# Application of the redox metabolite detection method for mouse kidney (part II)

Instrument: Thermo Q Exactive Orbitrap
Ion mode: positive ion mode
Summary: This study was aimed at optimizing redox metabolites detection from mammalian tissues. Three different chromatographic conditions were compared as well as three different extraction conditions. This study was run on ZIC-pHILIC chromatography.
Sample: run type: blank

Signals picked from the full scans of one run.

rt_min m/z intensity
8.60 477.370 5.8e4
8.62 146.092 7.2e4
8.62 358.201 5.7e4
8.62 218.936 5.4e4
8.62 116.017 4.1e4
8.65 121.101 6.2e4
8.65 291.253 5.3e4
8.65 91.054 5.3e4
8.65 89.035 5.1e4
8.65 252.181 5.0e4
8.67 156.077 1.3e5
8.67 116.107 6.6e4
8.70 139.018 1.4e5
8.70 373.306 6.4e4
8.70 265.216 4.0e4
8.72 204.159 4.8e4
8.75 417.377 5.6e4
8.75 361.366 4.7e4
8.77 74.097 8.7e4
8.77 138.091 4.9e4
8.77 205.159 4.8e4
8.77 260.149 4.4e4
8.77 425.215 4.2e4
8.80 154.948 6.6e4
8.82 162.929 3.8e5
8.82 120.089 7.0e4
8.82 166.107 6.3e4
8.82 213.149 5.9e4
8.82 759.224 5.5e4
8.82 464.144 5.3e4
8.82 304.900 4.6e4
8.82 494.353 4.4e4
8.85 140.959 8.0e4
8.85 174.992 7.5e4
8.85 449.367 6.6e4
8.85 199.133 5.7e4
8.85 422.870 4.4e4
8.87 549.413 4.8e4
8.87 189.122 4.5e4
8.90 96.957 1.4e5
8.90 130.933 6.9e4
8.90 351.938 5.6e4
8.90 216.160 5.3e4
8.90 330.337 5.3e4
8.90 664.486 5.2e4
8.90 708.488 4.1e4
8.92 128.071 4.9e4
8.92 74.098 4.9e4
8.92 204.123 4.3e4
8.95 100.076 3.4e5
8.95 91.054 5.2e4
8.95 426.394 4.0e4
8.97 100.024 6.5e4
9.00 106.086 4.8e4
9.00 203.053 4.7e4
9.00 201.149 4.5e4
9.00 156.102 4.5e4
9.02 236.897 5.8e4
9.02 225.148 5.5e4
9.05 87.044 4.9e4
9.05 127.087 4.8e4
9.05 537.356 4.8e4
9.07 365.106 2.4e5
9.07 268.893 1.1e5
9.07 437.043 6.2e4
9.07 143.154 5.7e4
9.07 179.128 5.5e4
9.07 112.076 5.0e4
9.07 266.196 4.9e4
9.10 120.972 1.2e5
9.10 168.138 6.1e4
9.10 479.443 5.2e4
9.10 74.098 4.7e4
9.10 117.960 4.6e4
9.10 71.086 4.2e4
9.12 220.920 7.5e4
9.12 166.107 5.2e4
9.12 195.138 5.0e4
9.15 417.300 4.3e4
9.17 360.150 1.1e5
9.17 205.137 5.1e4
9.17 178.903 4.5e4
9.17 99.092 4.5e4
9.20 141.139 8.6e4
9.20 354.124 6.1e4
9.20 308.886 5.4e4
9.20 208.155 5.2e4
9.20 147.080 4.3e4
9.22 223.169 8.3e4
9.22 200.128 4.5e4
9.27 131.162 1.8e5
9.27 221.074 5.4e4
9.27 136.076 4.5e4
9.27 664.487 4.5e4
9.30 176.103 5.4e4
9.30 266.915 4.9e4
9.30 225.196 4.9e4
9.30 204.159 4.7e4
9.30 156.102 4.0e4
9.32 162.907 1.3e5
9.32 276.144 5.6e4
9.32 227.164 4.5e4
9.32 199.133 4.3e4
9.35 260.149 5.5e4
9.35 284.295 4.6e4
9.35 239.164 4.5e4
9.35 99.092 4.0e4
9.35 356.222 3.7e4
9.37 759.222 5.7e4
9.37 137.096 4.8e4
9.37 200.172 4.7e4
9.37 122.060 4.3e4
9.40 184.889 1.2e5
9.40 262.165 5.1e4
9.40 344.892 4.3e4
9.40 250.201 4.3e4
9.40 300.202 3.9e4
9.42 177.112 4.1e4
9.47 159.149 6.3e4
9.47 224.881 5.4e4
9.47 173.117 5.2e4
9.47 226.159 5.1e4
9.47 274.910 5.1e4
9.47 142.948 5.0e4
9.47 425.215 4.1e4
9.50 219.047 6.1e4
9.50 71.085 3.9e4
9.52 71.086 4.3e4
9.57 234.185 6.2e4
9.57 233.211 5.1e4
9.57 708.488 4.7e4
9.57 74.098 4.5e4
9.57 382.317 4.2e4
9.57 255.232 3.7e4
9.60 168.138 4.7e4
9.60 577.414 4.2e4
9.62 244.933 8.4e4
9.62 362.211 7.7e4
9.62 376.060 6.7e4
9.62 240.142 6.3e4
9.62 291.253 6.2e4
9.62 417.300 5.6e4
9.62 140.126 5.2e4
9.62 147.080 4.8e4
9.62 279.180 3.8e4
9.65 492.406 1.4e5
9.65 529.422 7.1e4
9.65 212.212 7.1e4
9.65 476.395 6.8e4
9.65 358.201 5.9e4
9.65 464.144 5.5e4
9.65 759.223 5.1e4
9.65 276.144 4.9e4
9.67 113.107 3.3e5
9.67 148.025 1.3e5
9.67 274.944 4.8e4
9.67 273.960 4.7e4
9.67 91.054 4.6e4
9.67 216.160 4.3e4
9.67 200.128 4.2e4
9.70 600.520 6.9e4
9.70 229.199 5.6e4
9.70 251.047 4.6e4
9.70 186.197 4.2e4
9.72 425.364 5.6e4
9.72 477.369 5.4e4
9.72 250.165 4.7e4
9.72 377.325 4.5e4
9.72 522.385 4.0e4
9.75 205.159 5.7e4
9.75 255.232 4.6e4
9.75 87.044 4.1e4
9.77 184.181 2.0e5
9.77 273.253 6.5e4
9.77 460.270 6.2e4
9.77 449.367 5.8e4
9.77 390.321 5.0e4
9.77 614.485 4.6e4
9.80 407.270 4.5e5
9.80 464.374 2.8e5
9.80 157.134 1.1e5
9.80 305.268 6.0e4
9.80 549.413 5.8e4
9.80 200.201 5.5e4
9.80 121.101 5.3e4
9.80 426.394 5.1e4
9.80 494.461 4.9e4
9.80 509.324 4.3e4
9.80 173.118 3.8e4
9.82 171.102 6.9e4
9.82 138.091 5.4e4
9.82 227.164 5.4e4
9.85 346.982 6.6e4
9.85 180.102 5.7e4
9.85 355.117 5.4e4
9.85 240.884 5.3e4
9.85 261.121 5.2e4
9.85 116.017 5.1e4
9.87 163.112 5.8e4
9.87 686.202 5.5e4
9.87 546.464 4.8e4
9.87 284.295 4.8e4
9.90 330.337 5.3e4
9.90 233.211 4.9e4
9.90 352.922 4.4e4
9.90 265.216 4.1e4
9.92 182.165 1.6e5
9.92 137.060 6.9e4
9.92 400.255 6.2e4
9.92 304.899 6.0e4
9.92 201.149 4.4e4
9.95 210.197 2.1e5
9.95 374.904 8.6e4
9.95 205.137 4.9e4
9.95 364.342 4.5e4
9.95 344.892 4.4e4
9.95 369.429 4.1e4
9.97 628.552 5.5e4
10.00 338.342 6.0e4
10.03 372.066 1.7e5
10.03 374.063 1.7e5
10.03 145.986 6.6e4
10.03 229.216 6.4e4
10.03 218.936 5.7e4
10.03 225.196 5.7e4
10.03 422.869 5.6e4
10.03 375.938 5.1e4
10.03 225.149 4.8e4
10.03 251.047 4.1e4
10.07 311.945 6.3e4
10.07 82.014 5.7e4
10.07 317.150 4.7e4
10.11 400.888 1.4e5
10.11 351.938 1.1e5
10.11 396.916 8.9e4
10.11 195.138 6.1e4
10.11 452.881 5.8e4
10.11 476.199 4.3e4
10.14 322.910 1.5e5
10.14 431.385 6.3e4
10.14 121.966 6.1e4
10.14 131.086 4.4e4
10.14 208.155 3.7e4
10.18 163.112 5.2e4
10.18 91.054 4.9e4
10.21 221.117 4.7e4
10.25 391.961 7.6e4
10.25 246.170 4.4e4
10.25 131.107 4.0e4
10.29 364.137 1.1e5
10.29 156.949 9.7e4
10.29 326.147 7.0e4
10.29 167.154 6.8e4
10.29 159.100 6.3e4
10.29 159.149 5.8e4
10.29 142.086 5.4e4
10.32 340.124 5.9e4
10.32 231.159 5.2e4
10.32 200.201 4.9e4
10.36 317.150 5.4e4
10.40 233.968 7.2e4
10.40 74.098 6.8e4
10.40 141.051 5.8e4
10.40 376.060 5.4e4
10.40 298.347 5.3e4
10.43 203.184 5.7e4
10.47 249.206 6.6e4
10.47 195.959 6.4e4
10.47 240.142 6.0e4
10.47 166.107 5.9e4
10.47 221.074 5.6e4
10.47 340.248 5.2e4
10.50 199.930 8.5e4
10.50 371.101 6.4e4
10.50 133.101 6.3e4
10.50 422.338 5.8e4
10.50 156.102 5.4e4
10.50 179.128 5.1e4
10.50 194.154 4.4e4
10.54 572.489 2.1e5
10.54 278.862 1.4e5
10.54 600.520 9.4e4
10.54 158.913 8.6e4
10.54 362.211 7.0e4
10.54 557.453 6.9e4
10.54 468.389 6.6e4
10.54 588.448 6.5e4
10.54 156.077 5.9e4
10.54 360.978 5.6e4
10.54 390.322 5.6e4
10.54 225.196 5.4e4
10.54 212.149 5.3e4
10.54 222.112 4.6e4
10.54 656.582 4.2e4
10.58 448.291 1.2e5
10.58 218.975 1.0e5
10.58 123.055 5.2e4
10.58 238.165 4.9e4
10.58 132.102 4.8e4
10.61 382.837 2.1e5
10.61 284.870 1.7e5
10.61 240.906 1.2e5
10.61 137.983 1.1e5
10.61 297.897 1.1e5
10.61 180.894 7.5e4
10.61 74.060 7.3e4
10.61 292.942 7.1e4
10.61 400.255 6.1e4
10.61 518.433 5.9e4
10.61 285.964 5.9e4
10.65 257.932 1.2e5
10.65 202.997 1.1e5
10.65 264.884 6.8e4
10.65 220.916 5.8e4
10.65 275.258 5.4e4
10.65 404.237 5.4e4
10.65 159.100 5.1e4
10.65 471.106 5.1e4
10.65 91.054 4.8e4
10.65 125.107 4.8e4
10.65 159.065 4.6e4
10.65 189.123 4.6e4
10.65 262.165 4.6e4
10.65 225.148 4.1e4
10.69 198.896 1.1e5
10.69 342.900 8.8e4
10.69 158.904 6.6e4
10.69 201.963 6.5e4
10.69 193.159 6.2e4
10.69 288.253 5.6e4
10.69 422.338 5.6e4
10.69 224.979 5.6e4
10.69 142.086 5.5e4
10.69 306.851 5.3e4
10.69 174.112 5.1e4
10.69 155.118 4.9e4
10.69 156.102 4.5e4
10.69 121.101 4.2e4
10.69 195.138 3.9e4
10.72 164.921 5.1e5
10.72 131.107 4.8e4
10.76 238.889 6.1e4
10.76 178.123 5.1e4
10.80 204.913 1.5e5
10.80 336.311 8.0e4
10.80 109.101 5.7e4
10.80 206.067 5.5e4
10.80 200.201 4.9e4
10.80 221.074 4.8e4
10.80 156.077 4.2e4
10.83 145.122 6.4e4
10.83 292.284 5.4e4
10.83 759.223 5.1e4
10.83 155.118 4.8e4
10.83 400.254 4.2e4
10.83 137.096 3.8e4
10.83 123.080 3.6e4
10.87 221.138 7.1e4
10.87 237.225 5.7e4
10.87 346.310 5.3e4
10.87 174.001 5.3e4
10.87 159.065 4.5e4
10.90 326.147 5.9e4
10.90 264.253 5.8e4
10.90 294.154 4.2e4
10.90 136.076 4.1e4
10.94 182.190 8.1e4
10.94 211.097 5.6e4
10.94 337.144 4.7e4
10.94 400.306 4.6e4
10.94 115.123 4.5e4
10.94 469.378 4.0e4
10.98 163.112 5.5e4
10.98 294.264 5.0e4
10.98 205.143 4.8e4
10.98 226.159 4.7e4
10.98 391.961 4.6e4
10.98 324.217 4.5e4
10.98 686.202 4.4e4
10.98 305.268 4.2e4
10.98 275.258 4.0e4
11.01 612.183 5.9e4
11.01 122.096 3.8e4
11.05 169.086 6.9e4
11.05 111.117 6.2e4
11.05 154.086 6.0e4
11.05 292.284 5.3e4
11.05 174.112 4.9e4
11.05 288.253 4.7e4
11.05 461.412 4.7e4
11.05 378.900 4.4e4
11.05 156.102 4.4e4
11.09 361.366 7.6e4
11.09 413.266 7.4e4
11.09 178.035 7.2e4
11.09 140.959 6.8e4
11.09 266.914 6.0e4
11.09 137.060 5.6e4
11.09 404.236 4.9e4
11.09 193.159 4.7e4
